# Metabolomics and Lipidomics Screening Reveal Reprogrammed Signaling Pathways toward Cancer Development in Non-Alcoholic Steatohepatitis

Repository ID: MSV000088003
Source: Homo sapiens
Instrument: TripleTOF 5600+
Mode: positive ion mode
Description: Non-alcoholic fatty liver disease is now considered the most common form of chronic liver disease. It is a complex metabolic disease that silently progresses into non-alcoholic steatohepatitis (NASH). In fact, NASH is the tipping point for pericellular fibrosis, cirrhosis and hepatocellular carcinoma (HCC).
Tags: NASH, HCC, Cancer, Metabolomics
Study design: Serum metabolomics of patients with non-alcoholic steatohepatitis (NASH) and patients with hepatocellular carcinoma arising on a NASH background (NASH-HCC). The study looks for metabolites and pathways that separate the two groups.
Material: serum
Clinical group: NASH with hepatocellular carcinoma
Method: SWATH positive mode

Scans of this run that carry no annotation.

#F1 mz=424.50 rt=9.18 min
mass/charge	Int.
87.0431	18
89.0593	69
133.0862	100
177.1123	62
207.0338	20
221.0845	21
221.1415	22
227.0482	27
273.1249	24
295.1078	29
299.1396	28
332.1434	23
384.0816	35
384.2353	30
392.7509	30
399.1627	18
403.2008	35
404.2376	41
406.0644	45
406.2499	46
406.7538	23
409.1893	18
409.2661	17
413.2466	29
414.7631	55
415.2588	40
419.1728	29
421.2402	21

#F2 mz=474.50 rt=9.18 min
mass/charge	Int.
89.0587	32
133.0848	52
147.0651	27
177.1124	40
221.0811	33
281.0495	23
341.0149	93
342.0196	26
369.1240	27
407.0653	22
422.0369	56
429.0848	100
430.0864	23
443.2883	38
445.1218	100
446.1227	40
447.1221	28
451.1865	37
453.2096	28
456.7770	30
457.2683	46
459.1857	22
459.2875	30
462.1479	33
464.1525	24
465.2759	57
466.0274	71
469.1960	23

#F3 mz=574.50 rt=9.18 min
mass/charge	Int.
89.0581	59
133.0832	97
177.1092	46
195.1194	19
239.1501	30
287.1476	24
324.0569	22
327.1952	22
358.1226	28
371.2246	19
376.1326	49
396.0406	29
415.2472	18
542.2744	23
545.3147	44
552.1625	40
552.1993	20
553.1699	27
553.8264	32
555.0534	23
561.2446	18
562.3395	49
564.3485	27
565.2663	34
567.3276	100
567.8317	37
568.3318	23
569.2930	48

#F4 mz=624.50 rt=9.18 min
mass/charge	Int.
89.0602	38
133.0863	65
177.1122	46
239.1497	26
355.0703	52
356.0730	19
589.3463	40
589.8390	24
597.8557	97
598.3549	59
598.8563	20
604.3589	21
605.3041	28
606.3699	100
606.8714	62
607.3778	26
608.3876	30
610.1797	75
611.1832	50
611.3535	21
612.1821	48
613.1928	19
613.3408	31
614.3450	24
615.4606	23
618.2411	26
619.8724	37
620.3743	31

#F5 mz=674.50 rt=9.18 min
mass/charge	Int.
120.0792	51
177.0857	100
178.0881	11
235.1070	18
240.1325	12
253.1176	15
268.1283	11
324.1549	46
382.1685	18
497.1942	32
498.1913	13
528.2426	12
594.2081	13
610.7460	14
611.2435	34
612.2267	14
645.7492	10
646.2512	9
654.2647	37
654.7653	39
655.2617	20
655.7618	9
657.2772	17
663.2676	21
663.7655	22
664.2717	12

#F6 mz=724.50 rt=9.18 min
mass/charge	Int.
120.0797	25
177.0861	71
235.1080	13
324.1545	37
497.1972	18
611.2450	18
654.2642	20
654.7592	30
655.2640	13
689.7827	14
690.2783	18
690.7733	13
698.7869	89
699.2852	100
699.7868	62
700.2881	27
700.7805	24
701.2746	14
709.7772	45
710.2773	44
710.7755	25
717.7667	55
718.2664	52
718.7648	35
719.2642	18
720.7714	24
721.2668	28
721.7642	16

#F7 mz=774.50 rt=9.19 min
mass/charge	Int.
751.2278	13
752.4628	9
755.7286	13
756.2225	18
756.7195	13
757.2181	10
757.3585	44
758.2197	10
758.3623	13
758.7198	18
759.2228	21
759.7142	10
760.2330	11
761.3958	100
762.2290	13
762.3979	39
763.3923	26
764.3628	15
766.4711	9
766.7154	10
767.2083	9
767.4650	22
768.4638	9
769.2452	8
769.7188	11
770.2148	13
770.7137	9
772.3126	8

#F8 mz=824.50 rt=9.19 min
mass/charge	Int.
133.0860	3
797.7518	4
801.3870	26
801.7534	3
802.3889	15
803.3943	9
803.5015	3
804.4918	4
805.1611	4
805.4296	100
806.4335	43
807.4411	29
808.4387	9
809.3453	3
811.2892	4
811.4926	11
813.4466	3
814.5070	4
816.7664	4
817.3867	4
819.4130	3
819.7820	5
820.4365	3
821.2604	5
821.5201	5
822.0154	4
822.5092	4
824.4941	33

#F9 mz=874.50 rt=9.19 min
mass/charge	Int.
849.2768	11
849.5289	10
849.7899	10
850.4556	74
851.4644	100
852.4714	36
852.7700	13
853.0256	20
853.2790	22
853.5262	31
853.7751	25
854.0358	12
856.5258	16
857.0428	11
857.3094	43
858.3435	13
859.2902	14
864.5299	10
865.5245	12
867.5253	10
868.5121	98
868.7795	12
869.5215	48
870.3354	15
870.5374	21
871.2820	10
871.5560	14
872.5471	13

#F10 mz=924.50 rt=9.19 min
mass/charge	Int.
895.5148	23
896.5087	12
897.5306	10
902.5460	13
902.8091	9
903.3781	11
907.0493	9
907.4601	11
908.3012	12
908.5609	17
908.8106	15
909.0609	19
909.5601	13
910.5674	9
911.5495	14
912.5413	100
913.5371	60
913.8297	11
914.2659	12
914.5453	33
915.5666	9
917.2996	13
917.4953	59
918.3137	11
918.5214	29
918.8148	12
919.4309	9
919.5031	14

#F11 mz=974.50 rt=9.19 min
mass/charge	Int.
740.2548	43
946.5705	60
946.8997	52
947.2637	43
950.8497	69
950.9263	43
951.0708	46
951.5609	91
951.9078	61
952.0844	47
952.9172	54
957.0539	62
957.5715	42
958.5756	59
958.7975	57
960.3067	54
960.5875	56
961.5945	76
963.5807	64
964.0700	51
965.5747	56
966.2623	45
966.9660	45
969.2975	45
970.5440	69
971.3703	100
972.3723	91
972.5632	57

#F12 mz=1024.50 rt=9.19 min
mass/charge	Int.
984.2917	42
990.8696	36
993.6017	64
1000.6079	40
1002.5878	40
1004.5992	58
1005.6041	52
1008.5860	43
1009.3341	51
1011.3316	61
1013.5748	38
1013.9990	40
1014.3146	40
1014.6090	37
1015.1231	40
1015.3775	38
1016.4298	61
1016.8666	49
1017.4293	37
1017.5443	41
1018.6000	100
1019.6143	41
1019.8077	37
1020.4923	38
1020.6083	52
1021.6072	43
1021.9614	37
1022.2269	48

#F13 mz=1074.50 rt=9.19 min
mass/charge	Int.
741.2718	38
1039.9531	35
1046.4171	42
1051.5050	41
1052.4733	41
1052.7747	36
1053.3214	56
1053.5312	100
1054.2831	49
1054.5972	56
1056.3883	54
1058.4207	36
1058.6749	38
1058.9359	38
1059.0209	36
1059.2870	49
1060.3998	35
1062.6410	64
1063.3120	42
1063.5377	51
1063.6368	32
1064.2655	39
1067.5791	97
1068.6256	54
1069.5665	53
1069.9879	48
1071.4513	50
1071.6544	32

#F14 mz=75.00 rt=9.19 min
mass/charge	Int.
51.0229	5
53.0010	14
58.8694	9
59.0497	100
60.0429	9
60.0781	5
61.0359	4
69.0432	15
70.0596	14
72.0804	4
73.0652	7

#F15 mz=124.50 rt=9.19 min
mass/charge	Int.
55.0539	10
57.0678	5
58.0655	70
59.0506	10
59.0732	26
61.0414	5
65.0398	12
70.0668	16
72.0814	8
73.0650	12
77.0377	8
84.0458	4
90.0544	7
91.0539	15
95.0857	5
101.0748	6
106.0674	5
107.0648	10
108.0815	7
109.0101	5
109.0957	4
114.0664	7
114.0915	7
115.0557	6
118.0875	100
119.0886	5
120.0860	7
121.0317	12

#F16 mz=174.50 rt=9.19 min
mass/charge	Int.
55.0556	25
70.0648	35
73.0671	28
77.0399	30
79.0556	26
81.0689	22
84.9616	22
91.0547	25
105.0343	35
105.0713	26
107.0492	31
117.0626	30
118.0859	24
121.0942	22
130.0631	30
133.0656	28
135.0463	69
136.0772	21
137.0612	21
145.0846	23
149.0223	57
150.0300	27
155.0730	22
157.0988	24
159.0842	36
162.1148	100
163.0394	35
163.1224	28

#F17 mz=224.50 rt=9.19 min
mass/charge	Int.
59.0493	24
73.0645	100
77.0381	8
91.0519	9
93.0685	9
117.0903	9
118.0645	15
130.0634	18
131.1064	33
141.0036	13
142.0692	7
149.0228	28
159.0671	11
160.0743	12
165.0548	9
170.0585	11
175.1333	8
177.0551	10
181.0891	7
188.0718	12
205.1575	35
206.0804	14
207.1612	47
217.1098	8
219.0582	15
220.1819	11
221.0811	8
222.1098	11

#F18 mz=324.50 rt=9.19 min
mass/charge	Int.
111.1151	16
169.0769	16
170.0855	16
180.1037	35
187.1240	22
199.1684	22
205.0935	16
213.1019	25
215.1187	17
226.0701	31
231.0578	39
241.0961	50
242.0863	21
255.1168	42
256.1059	23
257.0969	23
269.1292	17
283.1077	65
299.1099	16
301.1176	62
302.1000	35
303.1445	16
304.1252	17
313.1465	16
314.1310	100
315.1340	36
316.1097	37
317.1153	31

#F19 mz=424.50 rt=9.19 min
mass/charge	Int.
89.0605	68
133.0862	100
177.1142	65
180.1020	17
195.1321	19
221.1389	25
283.1780	17
299.1373	39
309.1873	14
314.1289	20
327.1956	16
332.1445	23
341.1228	16
347.1770	15
384.0797	35
384.2406	24
392.7563	25
393.2496	24
403.1959	21
404.2341	30
405.1735	22
406.0591	34
406.2496	34
412.7500	19
413.2536	43
414.7639	62
415.2574	31
421.1828	17

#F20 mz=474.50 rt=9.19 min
mass/charge	Int.
89.0598	38
133.0863	69
147.0670	22
177.1129	26
221.0860	33
299.1239	26
341.0222	100
342.0239	32
343.0171	27
369.1232	23
422.0359	87
429.0921	55
430.0930	21
431.0878	29
443.2847	32
445.1203	89
446.1306	34
447.1238	21
448.2613	27
451.1931	38
453.2220	39
456.7737	73
457.2736	50
465.2113	26
465.2850	59
466.0289	43
469.1939	22
471.2384	23

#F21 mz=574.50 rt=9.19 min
mass/charge	Int.
89.0600	47
133.0865	85
177.1144	38
358.1208	36
371.2273	19
376.1339	73
396.0432	39
545.3279	53
545.8188	31
547.3226	19
551.2258	34
552.1651	80
553.1686	27
553.2331	28
553.8337	82
554.3401	51
554.8395	24
555.0547	24
558.2654	22
559.2943	24
562.3490	70
562.8517	23
564.3655	33
565.2738	27
567.3320	100
567.8343	64
568.3354	31
569.2926	59

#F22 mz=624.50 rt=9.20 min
mass/charge	Int.
89.0604	27
133.0865	49
177.1152	29
355.0686	38
356.0764	20
589.3433	53
589.8437	37
597.8585	90
598.3622	68
598.8619	29
605.2930	18
606.2890	22
606.3704	100
606.8735	43
607.3748	30
608.3223	28
608.3813	26
608.8264	18
609.3172	20
610.1784	69
611.1924	45
611.3273	34
612.1855	31
613.1910	18
616.8433	27
617.3376	19
619.8732	35
620.3774	24

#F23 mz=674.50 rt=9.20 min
mass/charge	Int.
120.0812	49
177.0881	100
178.0921	12
235.1106	19
240.1366	10
253.1207	16
268.1313	11
324.1577	42
382.1740	18
497.2037	27
498.1931	12
528.2432	12
594.2198	15
610.7493	18
611.2495	37
612.2364	14
645.7567	11
654.2675	40
654.7678	37
655.2675	23
657.2902	17
663.2757	17
663.7712	20
664.2700	14

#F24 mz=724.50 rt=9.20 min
mass/charge	Int.
120.0820	23
177.0883	65
235.1117	12
324.1576	39
382.1734	11
497.2033	17
528.2444	11
611.2476	18
654.2692	24
654.7679	25
655.2690	13
689.7905	10
690.2825	14
698.7936	54
699.2910	100
699.7927	60
700.2927	25
700.7897	16
701.2775	13
709.7833	33
710.2814	33
710.7836	20
717.7723	33
718.2698	36
718.7686	26
719.2671	13
720.7763	23
721.2741	22

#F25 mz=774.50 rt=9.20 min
mass/charge	Int.
750.7362	10
752.3006	15
755.7289	11
756.2247	19
756.7233	14
757.3666	35
758.2266	12
758.3629	12
758.7375	16
759.2326	23
759.7284	15
760.2299	14
761.1385	9
761.3944	100
762.2485	9
762.3971	43
762.7377	11
763.4091	35
764.3789	29
766.4739	10
766.7189	13
767.2223	11
767.4678	20
768.9854	10
769.7193	16
769.9872	10
770.2266	19
771.3018	13

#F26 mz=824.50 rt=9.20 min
mass/charge	Int.
794.5129	4
796.7020	5
797.1902	6
797.7517	7
798.2328	7
801.2380	8
801.3957	34
802.3944	8
803.3995	11
803.4796	4
804.2607	6
804.5014	5
805.4251	100
806.4246	45
807.4276	37
808.4341	8
808.8499	8
811.2826	5
811.4977	13
812.5041	7
812.9815	5
815.2720	4
816.2939	6
820.3961	4
824.4937	34

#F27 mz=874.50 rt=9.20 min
mass/charge	Int.
846.5228	12
849.5436	11
850.4489	66
851.4702	71
852.2929	12
852.4562	33
852.5196	13
853.0292	17
853.2757	23
853.5257	37
853.7829	18
854.0238	10
854.2775	11
856.7900	11
857.0254	16
857.3289	35
857.5269	11
857.7707	14
858.3065	24
858.7739	11
863.2891	12
863.4431	19
868.5215	100
869.3596	11
869.5176	62
870.0395	13
870.5370	17
872.5295	16

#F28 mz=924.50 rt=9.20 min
mass/charge	Int.
895.5116	17
901.3118	7
904.2969	8
905.0820	7
905.5637	9
905.7913	7
906.3062	9
907.8055	7
908.3112	16
908.5588	10
908.8220	13
909.0645	12
909.3089	12
909.5757	14
912.2888	11
912.5460	100
913.5447	49
914.5356	25
915.5643	12
915.7864	11
916.2994	7
916.5526	7
917.5015	48
918.1045	7
918.4947	17
919.0845	7
919.5492	12
920.2919	8

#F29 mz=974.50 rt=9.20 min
mass/charge	Int.
940.5585	46
947.3105	58
951.8318	66
952.5756	48
953.2597	54
953.5399	46
954.0571	46
956.5705	53
956.8615	45
958.0603	66
959.5682	48
959.8054	65
959.9687	43
961.5726	62
962.5186	46
963.5662	83
964.4870	58
965.4943	100
966.4855	43
966.5823	46
967.3173	46
967.4930	50
967.5652	45
968.0391	52
968.4911	51
969.6109	73
971.0971	47
972.3510	70

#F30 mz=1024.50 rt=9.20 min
mass/charge	Int.
989.2781	61
994.2446	54
1000.8540	50
1001.5884	60
1002.5713	52
1004.8683	45
1005.5237	100
1006.3121	55
1007.0238	48
1007.4420	64
1007.5963	55
1007.9954	41
1009.1607	57
1009.5134	55
1010.4971	42
1015.0920	43
1015.4515	66
1015.5314	40
1015.9600	43
1016.2795	54
1018.5465	43
1018.5905	45
1019.0084	71
1019.6078	62
1019.9677	66
1021.3474	50
1021.4963	49
1022.5621	52

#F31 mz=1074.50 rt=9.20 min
mass/charge	Int.
927.3369	61
1046.4266	48
1051.4763	48
1053.2863	44
1053.5204	94
1053.9807	45
1055.3945	48
1055.5603	92
1056.4606	47
1057.3438	44
1058.9928	100
1059.2728	73
1059.5140	50
1061.3646	44
1062.6411	97
1062.9863	55
1063.2721	83
1063.5415	49
1063.6357	55
1063.7856	77
1063.9650	49
1064.2880	58
1064.6443	55
1065.0195	55
1066.5903	49
1067.5802	88
1068.5903	52
1072.4646	56

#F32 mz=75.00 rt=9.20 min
mass/charge	Int.
53.0020	16
53.0386	3
55.0531	5
58.0296	9
58.0611	9
59.0499	100
60.0445	9
60.0541	6
60.0804	10
61.0341	28
62.0341	3
63.9981	3
65.0376	6
67.0572	12
69.0437	41
70.0656	12
72.0452	4
72.0779	6
73.0641	5

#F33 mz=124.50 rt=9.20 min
mass/charge	Int.
55.0534	7
58.0646	74
59.0478	10
59.0719	16
65.0376	11
67.0505	4
68.9808	3
70.0639	9
72.0795	6
73.0634	11
77.0375	7
79.0510	3
81.0695	5
84.0791	8
86.0937	4
91.0532	4
93.0559	5
103.0519	3
106.0721	3
107.0781	4
114.0916	3
115.0542	4
116.0677	5
118.0858	100
119.0873	8
121.0294	5
122.0656	3
122.1000	5

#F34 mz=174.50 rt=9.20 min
mass/charge	Int.
59.0488	30
67.0539	29
70.0637	35
73.0646	41
79.0528	27
91.0537	47
93.0666	28
105.0673	36
107.0825	27
115.0546	28
116.0661	27
117.0542	26
121.0251	30
130.0638	29
131.0599	23
133.0610	51
135.0422	69
149.0231	72
157.0810	35
158.0861	25
160.0863	36
162.0564	27
162.1126	100
163.0406	37
163.1160	32
168.0698	29
170.0949	47
172.0773	47

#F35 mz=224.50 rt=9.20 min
mass/charge	Int.
59.0481	25
73.0641	100
77.0377	10
91.0528	17
93.0689	10
118.0656	21
130.0642	17
131.1065	41
141.0035	19
146.0600	14
149.0229	39
159.0637	12
160.0734	9
161.0839	10
165.0537	17
177.0568	12
181.0840	11
188.0715	18
205.1563	37
206.0819	21
207.1591	58
208.1578	11
217.1023	12
219.0571	17
219.1762	11
220.1772	16
221.0789	13
222.1120	10

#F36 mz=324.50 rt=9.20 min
mass/charge	Int.
133.0886	12
180.1014	41
207.0296	12
212.0956	20
213.0972	13
215.1137	31
217.0367	13
231.0559	25
240.0908	17
241.0983	47
255.1149	35
256.1014	30
283.1090	62
284.1121	12
285.1336	12
288.1584	22
291.1725	13
301.1225	74
302.1126	40
307.1011	16
314.1329	100
315.1303	24
316.1125	44
317.1147	37
318.1318	12
319.1342	21
320.2578	15
321.1240	22

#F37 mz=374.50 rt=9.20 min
mass/charge	Int.
89.0598	57
129.0547	41
133.0857	91
149.0240	100
167.0325	29
177.1170	45
187.0938	29
221.1396	32
266.9971	30
287.1547	28
313.1256	28
341.1110	64
343.1332	34
351.1650	37
353.1011	32
353.2020	47
355.0731	47
355.1233	41
356.1353	26
357.1021	62
359.1264	59
359.1624	27
366.1695	30
367.1474	28
368.1370	34
369.1878	32
370.0981	33
371.1063	57

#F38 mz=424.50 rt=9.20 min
mass/charge	Int.
89.0597	75
133.0860	100
134.0904	18
149.0315	19
175.0981	17
177.1124	60
221.1405	21
227.0505	20
239.1484	17
299.1391	57
332.1378	18
384.0733	48
384.2394	23
392.7532	23
403.1927	26
404.2327	26
405.1535	21
406.0649	55
406.2539	22
407.2253	18
409.1762	28
411.1278	22
413.2468	31
414.7626	39
415.0996	22
415.2620	34
419.1803	52
421.2445	22

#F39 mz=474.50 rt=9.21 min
mass/charge	Int.
133.0844	62
177.1112	33
221.0847	44
341.0186	94
369.1307	40
422.0317	99
429.0897	66
430.0866	40
443.2856	40
445.1138	100
446.1212	43
447.1161	31
448.2569	42
453.2079	34
456.7712	89
457.2717	76
457.7670	36
459.1740	36
459.2804	41
460.1791	36
460.2859	30
461.1840	31
462.1599	38
463.1788	37
465.2063	30
465.2774	95
466.0189	58
467.2306	36

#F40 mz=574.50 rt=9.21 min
mass/charge	Int.
89.0600	34
133.0863	73
177.1120	39
287.1566	22
331.1774	23
358.1192	45
376.1314	58
396.0433	47
545.3190	68
545.8247	27
551.2645	19
552.1613	96
553.1656	20
553.2365	23
553.8300	52
554.3367	50
555.0535	33
555.3390	30
562.3452	100
562.8443	44
563.3556	24
564.2891	26
564.3568	25
565.2833	33
567.3262	98
567.8306	39
569.2968	87
571.2979	23

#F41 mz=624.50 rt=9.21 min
mass/charge	Int.
89.0605	27
133.0868	51
177.1125	27
283.1794	14
355.0717	41
356.0704	20
357.0715	14
589.3431	67
589.8484	37
597.8608	93
598.3624	65
598.8578	26
605.2918	20
606.3724	100
606.8745	76
607.3773	29
608.3289	50
608.8290	19
609.3426	22
610.1879	53
611.1896	42
611.3636	19
612.1845	25
613.3403	22
616.8369	24
617.3348	28
619.8658	29
620.3630	25

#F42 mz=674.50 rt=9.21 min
mass/charge	Int.
120.0823	59
177.0885	100
178.0910	11
235.1103	17
240.1368	13
253.1201	19
268.1316	13
324.1586	50
337.1549	11
382.1735	17
480.1695	11
497.1999	31
498.1937	14
528.2445	14
594.2169	12
595.2256	11
610.7465	20
611.2474	39
612.2373	16
654.2671	41
654.7645	31
655.2640	23
657.2905	17
663.2745	17
663.7662	24
664.2678	19

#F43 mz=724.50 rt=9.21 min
mass/charge	Int.
120.0811	39
177.0884	100
235.1087	17
324.1570	48
382.1746	17
497.1997	17
611.2427	16
612.2316	16
654.2645	20
654.7684	20
690.2804	15
698.7922	94
699.2908	99
699.7914	59
700.2933	28
700.7890	20
701.2802	16
709.7801	51
710.2784	53
710.7795	25
717.3665	18
717.7696	66
718.2681	64
718.7699	42
719.2673	21
720.7722	36
721.2717	39
721.7715	17

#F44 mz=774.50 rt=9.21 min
mass/charge	Int.
750.7316	16
751.2446	17
755.7324	24
756.2433	16
756.7215	18
757.3625	30
758.3591	21
758.7219	25
759.2209	34
759.3593	12
759.7348	16
760.2294	17
761.3948	100
761.7582	13
762.4002	45
763.4164	23
764.3966	24
766.7146	20
767.2206	19
767.4652	29
767.7126	13
768.4789	12
769.2225	17
769.4694	12
769.7249	14
770.2379	19
770.4748	12
770.7319	18

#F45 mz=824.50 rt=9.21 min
mass/charge	Int.
789.1934	4
801.2607	4
801.3870	29
801.7463	5
802.3895	11
803.3779	5
804.4052	5
805.2898	5
805.4186	100
806.4192	45
807.4273	33
808.4385	11
808.8561	6
809.3545	4
810.3900	6
811.4835	18
812.3182	5
812.5055	9
813.2292	5
815.0048	4
818.2218	4
821.2623	5
821.7626	5
824.4894	32

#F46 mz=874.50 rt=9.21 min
mass/charge	Int.
850.4422	47
851.4592	62
852.4517	30
852.7787	16
853.0212	22
853.2738	31
853.5251	31
853.7802	15
854.2680	24
854.7612	12
856.5173	15
856.7791	14
857.3083	22
858.3329	15
859.3024	11
861.7850	12
862.4931	12
862.7714	14
863.0289	13
863.5422	15
864.5274	15
867.2233	11
867.5290	12
868.5142	100
869.5131	36
869.7764	14
870.5382	15
872.2552	12

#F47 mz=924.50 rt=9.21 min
mass/charge	Int.
895.5127	21
896.5210	8
901.8095	10
903.3399	10
903.5292	10
904.5518	9
905.5535	9
907.3098	8
907.4521	8
908.3110	12
908.5616	15
908.8110	16
909.0561	9
909.3087	14
909.5574	13
910.5341	11
912.2957	14
912.5387	100
913.5346	56
914.2733	10
914.5452	23
914.8024	8
915.5411	8
916.5422	12
917.0439	10
917.4862	53
918.5280	13
919.4999	18

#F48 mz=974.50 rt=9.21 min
mass/charge	Int.
937.8252	48
942.0503	64
947.2861	71
949.0771	48
950.9091	54
952.2700	75
952.5640	66
953.5005	48
954.5661	68
955.9185	50
956.5643	89
957.5543	100
959.6468	73
960.2641	48
960.5871	53
960.8470	56
960.9961	57
962.5594	49
963.1110	55
963.3166	71
964.2526	53
964.3501	49
964.5895	81
965.1506	51
966.4667	50
971.3235	65
972.3639	76
972.5925	49

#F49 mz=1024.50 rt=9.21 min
mass/charge	Int.
996.0551	37
997.3718	33
1000.6250	39
1001.5891	49
1001.9162	32
1002.2947	37
1002.9065	47
1003.2940	41
1005.7433	32
1006.2934	31
1006.5029	35
1006.9996	28
1007.3262	36
1009.5284	39
1010.3555	35
1013.2894	33
1014.9958	29
1016.3496	37
1016.6213	63
1017.8945	34
1018.5891	47
1019.3516	29
1019.6193	42
1020.0422	32
1020.6329	29
1021.5284	100
1022.2767	32
1024.4965	58

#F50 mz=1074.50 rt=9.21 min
mass/charge	Int.
926.3664	45
927.3406	30
1046.4252	29
1052.3059	25
1052.6141	22
1053.2723	46
1053.5475	50
1055.5525	100
1056.5432	98
1057.4200	32
1057.5486	40
1059.2640	25
1059.9290	30
1062.6129	37
1063.0177	26
1063.2731	50
1063.7827	25
1064.5328	23
1065.2498	29
1067.5636	51
1068.2821	26
1068.5028	22
1068.5825	21
1069.5228	26
1069.6011	28
1071.4408	26
1071.9543	30
1072.4429	32

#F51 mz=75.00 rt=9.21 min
mass/charge	Int.
53.0021	12
56.0504	6
58.0665	4
59.0502	100
60.0390	3
60.0804	8
61.0391	29
69.0450	22
70.0661	6
72.0800	4
73.0633	6
